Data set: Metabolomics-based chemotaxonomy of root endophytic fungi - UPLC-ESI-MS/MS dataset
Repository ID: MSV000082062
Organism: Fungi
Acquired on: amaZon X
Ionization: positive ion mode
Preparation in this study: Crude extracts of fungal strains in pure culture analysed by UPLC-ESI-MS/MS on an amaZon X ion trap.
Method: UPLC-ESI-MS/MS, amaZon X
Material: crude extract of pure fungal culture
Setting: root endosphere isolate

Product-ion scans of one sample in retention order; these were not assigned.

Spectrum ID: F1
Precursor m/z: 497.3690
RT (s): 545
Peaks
[285.1527, 15]
[286.1619, 5]
[403.1720, 7]
[421.1831, 100]
[422.1551, 28]
[435.1905, 5]
[453.1862, 98]
[454.1642, 23]
[465.1132, 21]
[479.0992, 6]
//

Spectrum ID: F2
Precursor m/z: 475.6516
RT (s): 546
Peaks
[191.0612, 23]
[311.1483, 34]
[312.1910, 7]
[323.1920, 8]
[429.2034, 14]
[447.1775, 19]
[448.1979, 5]
[449.1683, 7]
[457.1391, 100]
[458.1594, 37]
//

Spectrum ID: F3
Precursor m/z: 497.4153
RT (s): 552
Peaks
[285.1138, 14]
[333.1555, 6]
[421.1801, 76]
[422.1800, 26]
[453.1956, 100]
[454.1864, 19]
[465.1593, 17]
[466.1525, 5]
[479.0824, 16]
[480.1145, 7]
//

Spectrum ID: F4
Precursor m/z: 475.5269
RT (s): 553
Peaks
[189.0657, 6]
[191.0681, 23]
[311.1414, 27]
[323.1210, 6]
[429.1631, 15]
[439.2318, 5]
[447.1757, 28]
[449.1024, 6]
[457.1473, 100]
[458.1416, 32]
//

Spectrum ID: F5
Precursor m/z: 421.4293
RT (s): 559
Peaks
[137.0721, 3]
[163.0926, 4]
[165.0644, 3]
[191.0647, 19]
[285.1333, 100]
[286.1412, 19]
[297.0773, 5]
//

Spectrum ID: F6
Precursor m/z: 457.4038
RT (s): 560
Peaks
[191.1157, 45]
[209.0910, 18]
[237.1173, 19]
[249.1160, 17]
[293.0609, 24]
[401.2904, 34]
[429.1571, 100]
[439.1704, 93]
[440.1719, 23]
[441.3676, 72]
//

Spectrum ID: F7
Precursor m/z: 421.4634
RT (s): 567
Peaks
[191.0596, 18]
[192.0797, 4]
[245.0881, 5]
[259.1211, 3]
[285.1252, 100]
[286.1382, 18]
[297.1528, 6]
[361.2663, 5]
[379.2493, 4]
[403.2068, 3]
//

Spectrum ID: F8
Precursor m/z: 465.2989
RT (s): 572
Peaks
[153.0861, 17]
[191.0539, 72]
[207.0539, 26]
[284.0085, 14]
[285.1218, 100]
[301.0544, 29]
[419.0858, 16]
[437.1399, 35]
[438.1638, 15]
[447.1708, 38]
//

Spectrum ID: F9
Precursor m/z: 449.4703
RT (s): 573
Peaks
[164.9789, 14]
[191.0837, 63]
[245.0782, 10]
[285.1275, 94]
[286.0826, 23]
[297.1885, 14]
[403.1660, 14]
[421.1924, 32]
[431.1505, 100]
[432.1564, 25]
//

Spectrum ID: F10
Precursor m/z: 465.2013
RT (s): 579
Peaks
[191.0875, 12]
[263.1668, 11]
[285.1480, 22]
[403.2675, 38]
[404.2680, 14]
[421.3066, 64]
[422.2831, 18]
[445.2964, 100]
[446.2537, 33]
[447.1239, 19]
//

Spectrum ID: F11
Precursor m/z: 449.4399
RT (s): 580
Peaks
[191.0632, 46]
[283.1738, 9]
[284.1334, 10]
[285.1357, 80]
[286.1100, 16]
[297.1469, 13]
[403.1676, 10]
[421.1386, 27]
[431.1180, 100]
[432.1288, 31]
//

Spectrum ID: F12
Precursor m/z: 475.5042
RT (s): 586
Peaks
[177.0511, 12]
[191.0508, 51]
[311.1412, 62]
[312.1180, 10]
[323.1334, 10]
[429.1674, 21]
[447.1751, 56]
[448.1696, 12]
[457.1501, 100]
[458.1367, 28]
//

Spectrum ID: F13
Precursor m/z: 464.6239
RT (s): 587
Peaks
[191.0505, 91]
[285.1196, 100]
[301.1513, 46]
[403.2915, 32]
[419.1100, 38]
[421.2183, 33]
[435.1530, 40]
[437.1539, 48]
[445.2020, 57]
[447.1231, 86]
//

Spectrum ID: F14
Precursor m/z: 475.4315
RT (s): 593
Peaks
[177.1075, 9]
[191.0736, 51]
[311.1380, 51]
[312.1433, 11]
[323.1843, 11]
[429.1114, 13]
[447.1796, 44]
[449.1401, 13]
[457.1457, 100]
[458.1919, 24]
//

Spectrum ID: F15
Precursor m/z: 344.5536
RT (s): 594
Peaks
[102.1254, 63]
[118.1298, 4]
[214.8031, 4]
[245.0519, 5]
[268.2734, 5]
[298.2157, 5]
[300.3092, 100]
[301.2698, 17]
[321.0118, 4]
[325.2825, 4]
//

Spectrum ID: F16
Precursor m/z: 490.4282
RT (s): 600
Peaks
[256.0886, 3]
[292.0998, 6]
[436.3221, 15]
[437.3062, 6]
[449.2212, 3]
[454.2896, 65]
[455.2492, 20]
[456.2445, 4]
[472.2844, 100]
[473.2456, 29]
//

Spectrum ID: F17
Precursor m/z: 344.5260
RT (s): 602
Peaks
[102.1130, 34]
[120.1362, 100]
[163.1101, 11]
[186.2020, 22]
[203.0981, 12]
[240.2057, 36]
[298.0859, 15]
[302.1473, 12]
[325.1312, 25]
[326.1093, 37]
//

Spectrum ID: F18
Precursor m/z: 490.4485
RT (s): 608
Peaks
[427.2883, 7]
[436.2664, 9]
[447.1729, 8]
[449.1098, 19]
[454.2592, 59]
[455.2830, 22]
[471.2679, 43]
[472.2794, 100]
[473.2517, 31]
[474.2637, 9]
//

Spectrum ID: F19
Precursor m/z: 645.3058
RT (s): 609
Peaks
[475.0898, 12]
[481.0724, 23]
[493.0801, 100]
[494.0543, 28]
[581.0724, 28]
[583.1307, 11]
[591.0428, 27]
[609.0497, 34]
[627.0844, 75]
[628.0972, 24]
//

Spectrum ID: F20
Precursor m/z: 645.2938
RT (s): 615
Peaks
[481.1265, 20]
[493.0969, 100]
[494.0951, 29]
[581.1055, 36]
[591.0577, 31]
[609.0922, 34]
[625.3427, 64]
[626.3101, 17]
[627.0439, 100]
[628.0594, 31]
//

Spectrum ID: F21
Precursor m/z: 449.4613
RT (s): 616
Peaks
[177.0662, 8]
[191.0702, 43]
[283.0978, 11]
[285.1509, 86]
[286.1583, 15]
[297.1037, 15]
[403.1826, 10]
[421.2090, 33]
[431.1270, 100]
[432.1367, 32]
//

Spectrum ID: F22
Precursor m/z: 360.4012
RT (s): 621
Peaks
[156.0572, 2]
[170.0705, 4]
[175.1217, 12]
[177.1377, 9]
[186.0380, 5]
[288.1606, 3]
[332.1778, 32]
[333.2450, 8]
[342.1837, 100]
[343.1981, 16]
//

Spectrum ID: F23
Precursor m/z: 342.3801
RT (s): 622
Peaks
[130.0869, 26]
[157.1320, 23]
[213.1140, 52]
[225.1792, 26]
[263.1749, 27]
[274.0543, 23]
[283.1295, 50]
[286.1117, 42]
[288.2339, 87]
[300.1213, 100]
//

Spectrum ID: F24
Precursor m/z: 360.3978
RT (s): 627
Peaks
[170.1074, 5]
[175.1822, 17]
[177.1995, 10]
[186.0830, 5]
[205.2171, 4]
[288.1400, 3]
[332.2134, 35]
[333.2160, 6]
[342.1616, 100]
[343.1752, 23]
//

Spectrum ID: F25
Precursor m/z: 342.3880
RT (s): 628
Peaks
[213.1145, 21]
[227.1077, 16]
[246.0892, 15]
[274.1140, 23]
[283.1755, 25]
[286.0768, 29]
[288.1413, 100]
[289.2008, 19]
[300.1381, 72]
[325.1392, 14]
//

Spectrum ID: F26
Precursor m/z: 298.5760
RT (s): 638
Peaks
[184.1779, 27]
[232.2095, 14]
[263.1467, 23]
[268.2862, 50]
[270.2137, 75]
[279.2129, 100]
//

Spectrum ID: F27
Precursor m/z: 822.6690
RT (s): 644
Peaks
[266.1382, 12]
[384.1555, 79]
[385.1223, 15]
[400.1301, 42]
[545.1796, 12]
[561.1993, 32]
[645.2599, 41]
[646.2335, 12]
[661.2529, 100]
[662.2468, 34]
//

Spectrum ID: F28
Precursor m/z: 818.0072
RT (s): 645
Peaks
[742.2929, 2]
[782.3434, 12]
[783.3958, 5]
[799.6012, 3]
[800.3461, 100]
[801.3050, 44]
//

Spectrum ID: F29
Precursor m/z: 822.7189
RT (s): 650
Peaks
[384.1595, 86]
[400.1526, 49]
[561.2148, 38]
[645.2539, 51]
[661.2490, 100]
[662.2454, 33]
[663.2857, 38]
[764.3156, 86]
[765.3071, 31]
[802.3309, 35]
//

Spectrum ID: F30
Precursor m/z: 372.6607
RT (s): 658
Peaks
[227.1700, 17]
[268.2751, 16]
[283.3188, 46]
[284.1971, 11]
[327.1619, 12]
[328.2764, 12]
[351.2010, 12]
[353.2596, 100]
[354.2749, 34]
[355.2597, 20]
//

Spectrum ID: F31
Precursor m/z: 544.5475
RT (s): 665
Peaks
[377.3523, 82]
[519.9529, 100]
[520.9863, 62]
[521.4176, 77]
[521.9041, 62]
[522.2973, 64]
[522.5886, 39]
[523.5316, 52]
[524.8638, 51]
[527.2924, 57]
//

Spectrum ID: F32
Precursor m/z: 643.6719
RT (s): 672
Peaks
[196.1276, 31]
[197.1885, 19]
[198.1253, 9]
[214.1219, 11]
[428.2247, 9]
[529.2131, 11]
[614.3319, 7]
[626.2825, 100]
[627.2650, 12]
[640.2623, 9]
//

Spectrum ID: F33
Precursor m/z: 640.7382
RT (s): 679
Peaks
[186.1585, 6]
[196.1312, 100]
[197.0648, 15]
[214.0873, 51]
[314.1812, 6]
[427.2177, 34]
[445.2822, 5]
[527.2580, 48]
[528.2296, 13]
[612.3207, 17]
//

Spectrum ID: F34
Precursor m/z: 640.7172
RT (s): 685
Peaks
[186.1064, 7]
[196.1358, 100]
[197.1177, 9]
[214.1121, 46]
[215.1306, 7]
[427.2251, 36]
[428.2147, 8]
[527.2687, 37]
[528.2651, 15]
[612.4014, 13]
//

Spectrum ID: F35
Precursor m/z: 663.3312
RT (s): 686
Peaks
[218.1738, 7]
[236.1632, 4]
[336.1575, 84]
[337.1722, 16]
[354.1263, 8]
[449.2480, 34]
[450.2189, 9]
[549.2393, 100]
[550.2398, 30]
[551.2319, 5]
//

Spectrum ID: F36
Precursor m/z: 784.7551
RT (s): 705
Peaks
[234.1343, 9]
[244.0949, 40]
[245.1120, 8]
[262.1127, 100]
[263.1182, 17]
[362.2087, 15]
[523.2004, 27]
[540.7659, 6]
[541.1595, 14]
[623.1732, 6]
//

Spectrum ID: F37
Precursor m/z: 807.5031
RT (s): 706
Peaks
[266.0902, 9]
[284.1373, 5]
[384.1689, 70]
[385.1628, 18]
[402.1841, 4]
[545.2259, 32]
[546.1812, 8]
[645.2483, 100]
[646.2103, 33]
[647.2734, 8]
//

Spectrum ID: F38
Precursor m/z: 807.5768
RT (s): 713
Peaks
[266.0807, 7]
[384.1398, 60]
[385.1722, 16]
[386.1392, 5]
[402.1347, 5]
[545.2071, 33]
[546.1778, 11]
[645.2300, 100]
[646.2136, 32]
[647.2320, 6]
//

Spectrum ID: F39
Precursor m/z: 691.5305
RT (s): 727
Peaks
[232.1110, 8]
[350.1884, 60]
[351.1666, 19]
[364.1643, 29]
[365.2060, 7]
[368.1405, 6]
[463.2098, 20]
[477.2354, 14]
[577.2847, 100]
[578.2860, 35]
//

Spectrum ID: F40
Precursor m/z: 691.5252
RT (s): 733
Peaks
[232.1488, 9]
[350.1729, 59]
[351.1569, 16]
[364.2156, 36]
[365.1730, 10]
[368.1380, 7]
[463.2747, 22]
[477.2485, 11]
[577.2773, 100]
[578.2543, 35]
//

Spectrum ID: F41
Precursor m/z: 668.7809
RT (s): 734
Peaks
[196.1238, 28]
[210.1366, 100]
[211.1631, 10]
[214.1114, 24]
[228.1415, 41]
[441.2362, 23]
[455.2522, 11]
[555.2677, 44]
[556.2776, 9]
[640.3171, 20]
//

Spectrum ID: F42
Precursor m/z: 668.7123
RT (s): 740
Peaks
[196.1249, 31]
[210.1218, 100]
[211.1136, 10]
[214.1297, 19]
[228.1425, 52]
[441.2648, 25]
[455.2918, 18]
[555.3145, 45]
[556.2866, 16]
[640.3531, 21]
//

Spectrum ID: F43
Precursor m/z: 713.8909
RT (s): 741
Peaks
[196.1439, 2]
[210.1802, 12]
[228.1271, 4]
[555.3127, 3]
[640.3708, 3]
[668.3712, 100]
[669.2786, 30]
[670.3574, 6]
//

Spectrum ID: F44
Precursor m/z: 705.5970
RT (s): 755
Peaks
[232.1254, 11]
[350.2325, 7]
[364.2189, 96]
[365.1700, 18]
[382.1978, 6]
[477.2732, 27]
[577.3326, 5]
[591.2828, 100]
[592.2462, 23]
[593.3000, 6]
//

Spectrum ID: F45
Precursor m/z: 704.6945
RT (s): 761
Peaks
[232.1141, 14]
[364.2365, 100]
[365.1920, 26]
[382.1578, 9]
[477.2637, 31]
[478.2698, 10]
[591.2850, 98]
[592.3151, 25]
[593.3152, 7]
[685.3585, 5]
//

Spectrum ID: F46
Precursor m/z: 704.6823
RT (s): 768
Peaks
[232.1316, 12]
[250.1900, 3]
[364.1897, 100]
[365.1823, 20]
[382.1736, 8]
[477.2436, 35]
[478.2943, 9]
[591.2698, 85]
[592.2877, 19]
[685.3534, 5]
//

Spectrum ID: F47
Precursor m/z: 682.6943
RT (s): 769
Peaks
[200.1215, 6]
[210.1484, 100]
[211.1298, 13]
[228.1251, 60]
[229.1103, 6]
[455.2375, 22]
[473.2271, 7]
[569.3059, 29]
[570.2492, 10]
[654.3779, 11]
//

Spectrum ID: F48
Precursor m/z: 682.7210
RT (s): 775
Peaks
[200.1355, 11]
[210.1305, 100]
[211.1791, 13]
[228.1119, 47]
[229.1440, 7]
[455.2298, 26]
[456.2774, 7]
[569.3425, 27]
[570.3123, 14]
[654.3616, 19]
//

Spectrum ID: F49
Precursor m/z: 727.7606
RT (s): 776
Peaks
[210.1662, 11]
[228.1669, 7]
[455.3110, 4]
[502.0344, 13]
[502.5730, 6]
[654.3262, 2]
[682.3697, 100]
[683.3582, 21]
[684.3826, 4]
//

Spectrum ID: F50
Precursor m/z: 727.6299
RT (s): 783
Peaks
[210.1308, 15]
[228.0737, 5]
[455.3235, 5]
[473.1284, 3]
[502.0437, 22]
[502.5335, 9]
[569.2897, 2]
[654.3936, 4]
[682.3627, 100]
[683.3540, 27]
//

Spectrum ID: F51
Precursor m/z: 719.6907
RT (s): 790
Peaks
[246.1732, 10]
[364.2028, 86]
[365.2022, 19]
[378.2448, 40]
[477.2266, 20]
[491.3213, 31]
[591.2897, 82]
[592.2979, 25]
[605.3036, 100]
[606.2500, 25]
//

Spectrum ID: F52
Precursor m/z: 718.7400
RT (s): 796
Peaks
[232.1008, 13]
[364.2118, 90]
[365.2252, 21]
[378.2405, 53]
[382.1628, 14]
[477.2314, 15]
[491.2503, 26]
[591.2754, 47]
[605.2939, 100]
[606.2955, 22]
//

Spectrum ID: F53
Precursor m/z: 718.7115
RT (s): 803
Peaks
[232.1105, 15]
[364.2080, 100]
[365.1549, 18]
[378.1908, 62]
[477.2682, 16]
[491.2684, 28]
[591.2914, 52]
[592.2501, 15]
[605.2859, 100]
[606.3507, 17]
//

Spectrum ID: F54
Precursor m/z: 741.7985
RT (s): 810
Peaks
[210.1797, 8]
[224.1424, 8]
[228.1265, 8]
[242.0900, 4]
[467.3139, 4]
[469.2579, 4]
[601.4691, 18]
[668.3868, 5]
[696.3674, 100]
[697.3439, 33]
//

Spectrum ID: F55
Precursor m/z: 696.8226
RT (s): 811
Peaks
[210.0999, 100]
[224.1699, 91]
[228.1439, 99]
[469.3067, 37]
[569.2850, 46]
[583.3419, 54]
[629.2412, 53]
[666.5551, 69]
[668.3450, 56]
[679.3258, 48]
//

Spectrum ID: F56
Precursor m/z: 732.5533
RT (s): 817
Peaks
[246.0981, 14]
[364.1808, 63]
[378.2302, 77]
[379.2392, 17]
[491.2725, 28]
[505.2790, 11]
[605.2982, 100]
[606.2910, 20]
[619.3081, 26]
[713.4451, 13]
//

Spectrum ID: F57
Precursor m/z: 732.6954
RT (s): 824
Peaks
[246.0973, 15]
[364.2146, 46]
[378.2068, 100]
[379.2629, 27]
[491.2247, 29]
[505.2552, 14]
[605.2899, 96]
[606.2906, 22]
[619.3340, 47]
[713.3702, 13]
//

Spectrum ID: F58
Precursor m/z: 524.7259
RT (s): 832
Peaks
[270.2576, 6]
[283.2554, 8]
[327.1626, 40]
[467.4093, 4]
[479.2026, 11]
[480.2185, 6]
[506.1577, 14]
[507.3352, 100]
[508.3538, 27]
[509.3559, 30]
//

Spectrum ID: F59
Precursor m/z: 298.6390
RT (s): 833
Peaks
[171.0513, 21]
[177.1780, 17]
[199.1782, 19]
[235.1180, 19]
[250.8241, 31]
[252.7866, 58]
[271.3060, 19]
[278.8343, 21]
[279.2623, 100]
[282.1782, 41]
//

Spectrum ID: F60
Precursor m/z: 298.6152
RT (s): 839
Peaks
[105.1156, 39]
[133.0752, 50]
[170.9898, 32]
[177.0534, 32]
[187.0364, 42]
[196.0221, 34]
[240.9278, 62]
[250.9272, 51]
[279.1422, 100]
[284.1155, 58]
//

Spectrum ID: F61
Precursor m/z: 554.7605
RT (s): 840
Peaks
[270.2932, 15]
[283.2700, 32]
[297.3223, 15]
[311.2974, 31]
[371.1831, 45]
[535.4481, 15]
[536.4115, 20]
[537.3199, 100]
[538.3080, 28]
[539.3909, 15]
//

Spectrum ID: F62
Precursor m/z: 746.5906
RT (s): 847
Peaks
[246.1312, 17]
[378.1850, 100]
[379.1829, 22]
[396.2874, 7]
[505.2530, 21]
[506.2705, 6]
[619.3239, 97]
[620.3455, 24]
[726.4003, 7]
[727.4400, 13]
//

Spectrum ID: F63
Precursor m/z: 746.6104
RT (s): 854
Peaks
[246.1139, 16]
[378.1960, 100]
[379.2242, 23]
[396.2157, 5]
[489.2853, 6]
[505.3146, 15]
[619.2841, 76]
[620.2672, 13]
[727.3361, 13]
[729.3989, 5]
//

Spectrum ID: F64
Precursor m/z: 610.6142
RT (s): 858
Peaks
[268.9330, 14]
[269.9678, 4]
[270.9730, 4]
[284.9769, 9]
[285.9836, 3]
[355.0250, 100]
[356.0408, 34]
[357.0132, 11]
[371.0210, 3]
//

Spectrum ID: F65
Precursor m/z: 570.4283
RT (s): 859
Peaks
[315.2292, 16]
[371.1890, 100]
[372.2376, 21]
[425.2746, 13]
[428.1429, 20]
[436.6898, 27]
[552.5594, 35]
[552.9810, 20]
[553.3624, 83]
[554.3739, 19]
//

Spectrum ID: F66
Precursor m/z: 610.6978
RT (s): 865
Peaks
[268.9410, 14]
[269.9305, 3]
[270.9815, 4]
[284.9650, 10]
[285.9723, 2]
[355.0262, 100]
[356.0255, 26]
[357.0240, 11]
//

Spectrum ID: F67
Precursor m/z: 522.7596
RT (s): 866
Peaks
[151.0245, 10]
[224.9786, 7]
[270.3163, 93]
[271.3013, 7]
[298.3575, 100]
[299.3424, 25]
[331.1698, 8]
[503.3355, 10]
[504.2885, 7]
[507.3586, 19]
//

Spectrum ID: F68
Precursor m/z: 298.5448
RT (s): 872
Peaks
[181.0220, 30]
[219.0885, 30]
[229.1075, 60]
[251.0216, 31]
[254.2222, 53]
[268.2324, 41]
[270.3017, 38]
[279.1298, 100]
[280.1206, 36]
[280.8065, 35]
//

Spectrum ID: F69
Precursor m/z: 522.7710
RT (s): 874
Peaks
[270.3190, 100]
[271.3341, 17]
[283.1313, 16]
[299.3404, 20]
[477.2744, 16]
[486.4040, 17]
[503.3495, 20]
[504.3001, 40]
[505.2755, 44]
[507.3834, 52]
//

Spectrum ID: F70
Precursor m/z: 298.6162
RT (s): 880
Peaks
[104.9907, 46]
[135.1470, 43]
[139.0981, 49]
[153.0940, 39]
[190.7895, 28]
[212.9282, 39]
[231.1159, 49]
[253.0804, 55]
[279.1745, 66]
[281.2371, 100]
//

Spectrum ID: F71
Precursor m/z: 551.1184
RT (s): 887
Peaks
[283.1458, 11]
[296.3323, 6]
[298.3669, 94]
[299.3268, 14]
[341.1942, 4]
[385.2406, 3]
[524.7789, 3]
[532.5445, 4]
[534.3293, 3]
[535.3881, 100]
//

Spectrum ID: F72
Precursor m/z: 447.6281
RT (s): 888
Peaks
[133.1271, 8]
[163.1650, 4]
[167.0730, 19]
[177.1043, 12]
[191.1164, 24]
[195.0975, 16]
[403.2733, 7]
[429.3536, 100]
[430.3919, 31]
[431.1049, 5]
//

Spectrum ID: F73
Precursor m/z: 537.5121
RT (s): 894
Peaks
[197.0837, 18]
[255.1366, 100]
[256.1440, 10]
[491.3105, 12]
[492.2906, 7]
[517.3889, 7]
[518.4474, 9]
[519.3314, 9]
[520.4247, 13]
[521.3527, 11]
//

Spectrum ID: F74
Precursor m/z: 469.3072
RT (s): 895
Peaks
[174.9845, 4]
[269.2631, 5]
[283.1484, 46]
[284.1991, 7]
[356.2102, 4]
[435.2751, 4]
[450.3516, 26]
[451.2922, 100]
[452.2994, 23]
[453.2681, 7]
//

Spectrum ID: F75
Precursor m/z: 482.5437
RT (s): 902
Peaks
[177.0505, 3]
[283.1352, 60]
[284.0870, 8]
[437.2412, 3]
[463.2337, 5]
[464.2798, 7]
[465.2882, 100]
[466.2938, 31]
[467.1116, 2]
[467.3145, 5]
//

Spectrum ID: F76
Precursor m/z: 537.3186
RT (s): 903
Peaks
[255.1497, 65]
[283.1816, 29]
[477.3890, 18]
[491.0166, 15]
[491.3355, 18]
[492.1563, 18]
[519.2560, 100]
[520.3682, 39]
[521.4086, 19]
[526.5736, 21]
//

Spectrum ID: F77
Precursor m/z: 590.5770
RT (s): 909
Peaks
[255.2088, 7]
[282.2968, 2]
[283.2959, 3]
[323.2648, 100]
[324.2624, 24]
[335.0873, 3]
[381.2910, 2]
[572.4454, 10]
[573.2916, 96]
[574.2135, 21]
//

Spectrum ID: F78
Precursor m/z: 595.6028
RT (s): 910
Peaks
[255.1313, 40]
[256.1498, 9]
[271.1180, 32]
[313.1606, 100]
[314.1448, 22]
[315.1064, 4]
[577.2453, 7]
[577.4771, 3]
[578.3777, 7]
[579.4196, 17]
//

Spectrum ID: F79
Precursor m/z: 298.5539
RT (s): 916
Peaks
[179.8658, 67]
[191.0531, 57]
[214.0846, 69]
[226.2718, 97]
[232.9909, 87]
[253.1615, 100]
[261.1504, 77]
[278.0219, 84]
[281.0786, 98]
[296.1468, 53]
//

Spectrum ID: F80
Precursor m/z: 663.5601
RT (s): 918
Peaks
[405.2676, 3]
[489.3450, 3]
[495.2619, 32]
[496.2678, 20]
[497.2461, 3]
[551.2948, 90]
[552.2695, 31]
[553.3280, 3]
[607.3143, 100]
[608.2792, 27]
//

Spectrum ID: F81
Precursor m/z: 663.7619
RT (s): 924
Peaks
[495.2360, 25]
[496.2359, 18]
[497.3133, 2]
[551.3006, 79]
[552.2557, 41]
[553.2795, 7]
[607.2891, 100]
[608.3137, 25]
[609.3210, 3]
//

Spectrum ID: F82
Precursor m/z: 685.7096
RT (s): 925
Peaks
[230.2746, 20]
[355.0450, 16]
[428.9897, 72]
[468.1472, 15]
[515.3826, 34]
[569.7726, 23]
[621.2717, 19]
[668.2946, 100]
[669.0701, 38]
[669.3170, 29]
//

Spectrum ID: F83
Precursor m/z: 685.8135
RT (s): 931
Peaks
[354.9942, 11]
[364.8094, 7]
[371.2278, 9]
[429.0374, 18]
[615.4068, 10]
[665.5781, 6]
[666.2969, 6]
[667.4723, 12]
[668.3428, 100]
[669.2885, 39]
//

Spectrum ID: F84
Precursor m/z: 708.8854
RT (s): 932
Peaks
[551.3611, 3]
[552.2675, 3]
[607.3575, 31]
[608.3481, 18]
[609.3511, 4]
[663.3878, 100]
[664.3540, 33]
[665.4056, 3]
//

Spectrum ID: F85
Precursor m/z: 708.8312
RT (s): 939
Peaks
[551.3284, 3]
[552.2648, 5]
[607.3724, 41]
[608.2917, 16]
[609.2960, 3]
[663.3716, 100]
[663.7864, 2]
[664.3325, 38]
[665.3320, 4]
//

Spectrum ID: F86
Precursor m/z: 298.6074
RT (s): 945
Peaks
[108.1125, 59]
[161.1117, 23]
[180.1184, 16]
[185.9901, 16]
[199.0839, 18]
[211.1799, 100]
[221.1158, 22]
[251.2097, 26]
[278.2642, 18]
[279.1807, 55]
//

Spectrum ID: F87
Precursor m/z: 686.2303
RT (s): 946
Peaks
[355.1015, 7]
[371.2835, 6]
[429.0447, 38]
[429.3843, 6]
[430.0535, 16]
[430.9454, 5]
[640.2661, 6]
[668.3606, 100]
[669.3165, 45]
[670.3319, 9]
//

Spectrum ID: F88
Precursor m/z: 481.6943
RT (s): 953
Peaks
[283.1549, 30]
[325.2176, 17]
[326.2247, 4]
[355.1835, 100]
[356.2011, 27]
[357.2226, 3]
[462.3510, 2]
[463.3409, 9]
[465.3118, 44]
[466.2511, 7]
//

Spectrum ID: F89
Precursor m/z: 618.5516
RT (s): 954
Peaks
[227.1692, 5]
[255.2490, 17]
[269.2339, 13]
[281.2502, 7]
[283.2588, 100]
[284.2452, 17]
[499.2383, 8]
[599.4297, 6]
[600.3668, 5]
[601.4494, 5]
//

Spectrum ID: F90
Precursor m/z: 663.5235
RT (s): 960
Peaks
[283.2747, 2]
[495.2520, 29]
[496.2687, 15]
[543.4652, 3]
[551.2880, 84]
[552.2677, 31]
[607.3291, 100]
[608.2930, 36]
//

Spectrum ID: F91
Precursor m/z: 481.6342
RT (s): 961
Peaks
[177.1049, 4]
[271.0334, 4]
[283.1396, 65]
[284.1695, 7]
[325.1971, 7]
[355.2045, 19]
[463.3089, 12]
[464.3183, 9]
[465.2922, 100]
[466.2953, 19]
//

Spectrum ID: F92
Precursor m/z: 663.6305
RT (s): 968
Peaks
[297.3682, 4]
[336.1621, 3]
[495.2798, 20]
[496.2333, 16]
[543.3812, 3]
[551.2644, 90]
[552.2471, 31]
[553.2890, 5]
[607.3230, 100]
[608.3203, 22]
//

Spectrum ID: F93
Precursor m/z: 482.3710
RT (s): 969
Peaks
[177.1265, 2]
[227.1180, 3]
[283.1588, 57]
[284.1572, 9]
[355.1497, 2]
[463.2620, 9]
[464.3477, 8]
[465.3041, 100]
[466.2917, 22]
[467.1676, 4]
//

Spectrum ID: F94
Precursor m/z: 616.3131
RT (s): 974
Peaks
[281.2599, 100]
[282.2260, 12]
[283.2163, 8]
[309.2284, 30]
[415.2142, 73]
[416.1879, 12]
[596.5360, 8]
[597.3296, 61]
[598.2493, 15]
[599.3104, 9]
//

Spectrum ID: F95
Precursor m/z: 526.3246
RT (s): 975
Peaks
[177.0897, 5]
[283.2239, 7]
[315.2196, 4]
[327.1475, 87]
[328.1506, 13]
[421.2898, 3]
[507.3757, 12]
[508.4351, 4]
[509.3015, 100]
[510.2760, 20]
//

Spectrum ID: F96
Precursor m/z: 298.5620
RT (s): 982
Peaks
[180.1468, 55]
[185.9902, 59]
[191.0228, 90]
[237.8346, 72]
[250.8970, 70]
[253.1155, 65]
[254.1785, 51]
[266.2406, 33]
[271.1449, 72]
[280.1946, 100]
//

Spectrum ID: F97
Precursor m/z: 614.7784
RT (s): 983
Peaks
[281.2174, 33]
[309.2783, 64]
[310.2538, 18]
[315.0367, 14]
[357.0188, 27]
[357.9701, 14]
[415.1805, 100]
[416.1860, 16]
[597.3618, 77]
[598.3018, 20]
//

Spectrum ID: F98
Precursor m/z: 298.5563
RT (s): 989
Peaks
[163.0843, 42]
[165.1354, 38]
[167.1156, 37]
[169.0532, 30]
[196.2408, 29]
[253.1149, 95]
[268.2953, 47]
[271.2092, 35]
[280.2448, 100]
[281.1789, 73]
//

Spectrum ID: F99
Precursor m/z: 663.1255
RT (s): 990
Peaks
[233.1687, 8]
[495.2812, 46]
[496.2471, 25]
[543.3202, 6]
[551.3141, 92]
[552.2511, 34]
[558.4210, 5]
[607.3409, 100]
[608.2865, 19]
[650.7529, 5]
//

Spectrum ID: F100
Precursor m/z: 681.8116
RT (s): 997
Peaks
[233.0992, 48]
[290.9414, 47]
[309.1758, 48]
[404.4304, 44]
[453.4059, 49]
[473.6984, 50]
[561.2622, 54]
[635.5734, 62]
[663.3239, 100]
[672.4203, 50]
//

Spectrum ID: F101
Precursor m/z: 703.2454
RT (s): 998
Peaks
[233.1679, 9]
[364.1833, 13]
[503.2317, 32]
[570.3638, 7]
[588.3319, 7]
[591.3250, 12]
[684.4348, 25]
[685.4081, 33]
[686.3864, 13]
[701.4033, 100]
//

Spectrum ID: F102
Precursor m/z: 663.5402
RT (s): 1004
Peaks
[490.4538, 3]
[495.2284, 27]
[496.2430, 22]
[543.2673, 5]
[549.2852, 4]
[551.3096, 80]
[552.3062, 30]
[607.3170, 100]
[608.3271, 24]
[650.7982, 4]
//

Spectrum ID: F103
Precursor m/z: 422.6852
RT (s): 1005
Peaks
[134.1023, 21]
[148.1288, 8]
[239.0885, 9]
[322.2427, 7]
[336.2442, 100]
[337.2491, 30]
[350.2626, 10]
[351.2805, 8]
[405.3389, 19]
[407.2616, 8]
//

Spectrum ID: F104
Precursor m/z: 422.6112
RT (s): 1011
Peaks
[148.1197, 9]
[239.0777, 7]
[322.2463, 7]
[336.2585, 100]
[337.2527, 32]
[338.2791, 6]
[350.3297, 13]
[351.3270, 8]
[405.3205, 19]
[406.3493, 7]
//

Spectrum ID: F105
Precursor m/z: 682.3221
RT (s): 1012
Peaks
[233.0836, 58]
[349.1484, 91]
[488.2429, 64]
[511.1768, 57]
[558.3530, 67]
[599.2678, 86]
[606.3611, 56]
[614.2578, 77]
[657.3846, 100]
[670.1331, 56]
//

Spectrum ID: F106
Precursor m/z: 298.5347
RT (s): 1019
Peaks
[133.0901, 66]
[137.1157, 62]
[177.1618, 48]
[225.8656, 39]
[250.2095, 49]
[252.9930, 51]
[279.1653, 100]
[279.3391, 43]
[280.1717, 43]
[280.7417, 35]
//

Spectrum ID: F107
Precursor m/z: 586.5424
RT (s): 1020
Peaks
[281.2659, 3]
[283.2462, 2]
[371.1656, 3]
[474.3212, 71]
[475.3180, 33]
[476.2942, 5]
[530.3323, 100]
[531.3157, 24]
[532.3799, 2]
//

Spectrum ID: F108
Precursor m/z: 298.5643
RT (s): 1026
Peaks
[169.0848, 32]
[170.9899, 33]
[177.1637, 37]
[195.8031, 37]
[239.0155, 49]
[253.0804, 68]
[279.2194, 83]
[280.1732, 31]
[280.9604, 39]
[281.2432, 100]
//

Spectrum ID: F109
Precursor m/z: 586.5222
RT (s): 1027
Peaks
[281.2637, 24]
[371.1799, 19]
[372.1695, 12]
[474.3134, 78]
[475.3025, 32]
[530.3585, 100]
[531.3229, 37]
[567.4001, 12]
[568.3354, 12]
[569.2960, 10]
//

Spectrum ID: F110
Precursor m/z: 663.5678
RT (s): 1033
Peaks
[336.1497, 3]
[495.2302, 29]
[496.2305, 12]
[497.2444, 3]
[543.3276, 6]
[551.2715, 92]
[552.2769, 29]
[607.2915, 100]
[608.3125, 23]
[647.1777, 3]
//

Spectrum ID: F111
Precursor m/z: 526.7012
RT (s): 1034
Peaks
[177.0364, 4]
[221.1642, 5]
[270.2178, 5]
[283.2352, 6]
[327.1562, 82]
[328.1519, 12]
[508.4060, 8]
[509.3354, 100]
[510.3098, 26]
[511.2051, 5]
//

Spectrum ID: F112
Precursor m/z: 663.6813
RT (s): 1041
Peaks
[495.2598, 29]
[496.2572, 17]
[549.2920, 3]
[551.3149, 77]
[552.2742, 37]
[553.2554, 3]
[607.3182, 100]
[608.3151, 28]
[609.3037, 3]
//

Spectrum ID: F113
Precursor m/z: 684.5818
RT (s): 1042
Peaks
[268.9443, 7]
[324.9617, 3]
[355.0709, 23]
[356.0493, 5]
[358.9724, 5]
[393.6526, 3]
[429.0348, 100]
[430.0076, 22]
[431.0166, 10]
[666.5469, 8]
//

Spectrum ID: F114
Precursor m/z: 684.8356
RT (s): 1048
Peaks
[268.9534, 4]
[324.9097, 4]
[355.0142, 26]
[355.9789, 5]
[358.9818, 8]
[428.4753, 4]
[429.0555, 100]
[430.0360, 32]
[431.0172, 16]
[667.5489, 4]
//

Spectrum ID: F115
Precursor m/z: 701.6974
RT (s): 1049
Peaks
[233.1700, 70]
[291.1787, 43]
[371.1024, 44]
[461.7422, 47]
[482.3004, 42]
[503.2570, 72]
[621.3376, 44]
[682.4245, 100]
[683.3901, 93]
[689.5225, 88]
//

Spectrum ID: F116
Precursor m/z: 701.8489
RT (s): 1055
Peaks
[290.7950, 39]
[425.2585, 41]
[475.3454, 46]
[588.4372, 69]
[589.3770, 34]
[674.3485, 49]
[682.3467, 67]
[683.5359, 100]
[684.4315, 60]
[689.6618, 42]
//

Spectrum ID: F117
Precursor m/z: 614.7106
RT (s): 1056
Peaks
[283.2321, 14]
[309.1962, 14]
[310.2976, 9]
[311.2841, 14]
[357.0567, 17]
[415.1822, 100]
[416.1526, 18]
[596.4587, 9]
[597.3304, 75]
[598.3806, 21]
//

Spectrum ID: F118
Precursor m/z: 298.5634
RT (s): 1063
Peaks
[158.1162, 43]
[177.0822, 38]
[199.9905, 42]
[241.2076, 27]
[252.8361, 100]
[254.8028, 35]
[270.8043, 29]
[274.0552, 25]
[279.8932, 34]
[280.2636, 38]
//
